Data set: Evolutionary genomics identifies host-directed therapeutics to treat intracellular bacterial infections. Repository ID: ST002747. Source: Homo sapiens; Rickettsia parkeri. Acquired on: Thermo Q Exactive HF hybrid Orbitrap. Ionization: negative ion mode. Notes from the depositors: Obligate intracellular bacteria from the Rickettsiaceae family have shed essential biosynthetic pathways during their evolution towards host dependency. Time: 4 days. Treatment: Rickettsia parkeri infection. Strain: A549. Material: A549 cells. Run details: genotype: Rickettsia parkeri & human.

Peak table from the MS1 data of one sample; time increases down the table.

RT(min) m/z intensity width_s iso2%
10.78 401.416 6.0e5 15 -
10.78 78.959 4.1e5 3 -
10.78 61.988 5.7e5 2 -
10.78 90.988 2.1e5 3 -
10.80 126.905 8.8e5 1 -
10.80 401.917 1.6e5 13 -
10.82 78.959 3.4e5 1 -
10.86 146.939 1.0e6 11 -
10.86 126.905 9.2e5 6 -
10.86 389.902 3.2e5 4 -
10.87 89.025 1.0e6 1 -
10.88 78.959 3.4e5 1 -
10.90 126.905 8.5e5 1 -
10.90 61.988 6.3e5 5 -
10.93 126.905 9.8e5 1 -
10.93 409.413 1.3e5 8 -
10.94 91.020 2.1e5 1 -
10.95 126.905 9.7e5 6 -
10.95 90.988 1.9e5 2 -
10.96 78.959 3.7e5 5 -
10.96 91.019 1.8e5 2 -
10.97 90.987 2.1e5 2 -
10.97 61.988 6.3e5 2 -
10.98 78.959 3.7e5 1 -
10.98 102.949 2.2e5 10 -
10.99 78.959 3.3e5 1 -
11.00 90.988 1.9e5 3 -
11.02 91.020 1.9e5 4 -
11.02 78.959 3.4e5 1 -
11.03 61.988 6.1e5 3 -
11.04 89.025 1.1e6 2 -
11.04 78.959 3.5e5 1 -
11.04 146.939 1.1e6 6 -
11.05 126.905 9.5e5 4 -
11.05 78.959 3.5e5 2 -
11.11 78.959 3.5e5 3 -
11.12 102.949 2.1e5 17 -
11.13 91.020 2.2e5 2 -
11.15 126.905 9.2e5 3 -
11.21 146.939 1.1e6 10 -
11.21 61.988 8.3e5 7 -
11.21 91.020 2.2e5 3 -
11.21 90.988 1.8e5 2 -
11.22 78.959 3.4e5 6 -
11.26 126.905 9.1e5 4 -
11.26 146.939 1.1e6 4 -
11.26 78.959 3.1e5 1 -
11.27 61.988 7.1e5 2 -
11.29 146.939 1.1e6 5 -
11.29 126.905 1.0e6 3 -
11.29 61.988 8.5e5 2 -
11.29 78.959 3.4e5 5 -
11.34 126.905 1.0e6 2 -
11.36 102.949 1.9e5 3 -
11.38 78.959 3.4e5 3 -
11.43 126.905 9.6e5 5 -
11.43 102.949 2.1e5 15 -
11.43 146.939 1.1e6 7 -
11.44 61.988 8.6e5 2 -
11.44 78.959 3.1e5 2 -
11.44 87.009 4.1e5 2 -
11.46 126.905 1.0e6 2 -
11.46 78.959 3.1e5 1 -
11.47 61.988 8.6e5 4 -
11.47 87.009 4.1e5 1 -
11.49 78.959 3.0e5 2 -
11.49 91.006 2.1e5 1 -
11.50 91.020 2.1e5 2 -
11.50 90.987 1.4e5 1 -
11.50 126.905 1.0e6 2 -
11.50 78.959 3.3e5 1 -
11.51 87.009 3.8e5 4 -
11.52 90.988 1.8e5 2 -
11.52 91.020 1.6e5 1 -
11.53 126.905 9.6e5 1 -
11.55 132.868 5.6e5 37 -
11.55 87.009 4.0e5 1 -
11.55 126.905 1.0e6 3 -
11.55 61.988 9.3e5 3 -
11.55 78.959 3.2e5 4 -
11.57 87.009 4.0e5 1 -
11.59 87.009 3.9e5 2 -
11.60 126.905 9.6e5 2 -
11.60 61.988 8.4e5 2 -
11.62 90.988 1.8e5 2 -
11.64 61.988 8.5e5 3 -
11.64 87.009 4.2e5 5 -
11.64 91.020 2.1e5 2 -
11.65 146.939 1.1e6 7 -
11.65 126.905 9.5e5 2 -
11.65 91.019 1.9e5 1 -
11.66 78.959 2.9e5 4 -
11.66 146.939 1.1e6 2 -
11.66 90.989 1.7e5 2 -
11.67 102.949 2.0e5 7 -
11.69 78.959 3.1e5 3 -
11.69 87.009 3.9e5 3 -
11.72 126.905 1.0e6 2 -
11.72 78.959 2.9e5 2 -
11.73 87.009 3.7e5 1 -
11.74 126.905 1.0e6 1 -
11.74 93.008 1.3e5 104 -
11.75 146.939 1.1e6 3 -
11.75 87.009 4.2e5 2 -
11.77 146.939 1.0e6 1 -
11.77 61.988 7.7e5 1 -
11.77 126.905 1.1e6 4 -
11.78 89.024 1.2e6 2 -
11.82 146.939 1.0e6 3 -
11.82 61.988 8.0e5 1 -
11.82 91.019 2.2e5 1 -
11.83 126.905 1.0e6 3 -
11.83 146.939 1.0e6 4 -
11.83 87.009 4.1e5 4 -
11.83 78.959 2.9e5 4 -
11.86 61.988 8.9e5 2 -
11.90 126.905 9.9e5 3 -
11.91 61.988 8.1e5 4 -
11.94 126.905 1.0e6 2 -
11.94 87.009 3.9e5 3 -
11.94 78.959 2.7e5 4 -
11.96 126.905 9.9e5 1 -
11.98 126.905 1.0e6 3 -
11.98 61.988 9.6e5 4 -
11.99 87.009 3.7e5 3 -
12.00 90.989 1.4e5 1 -
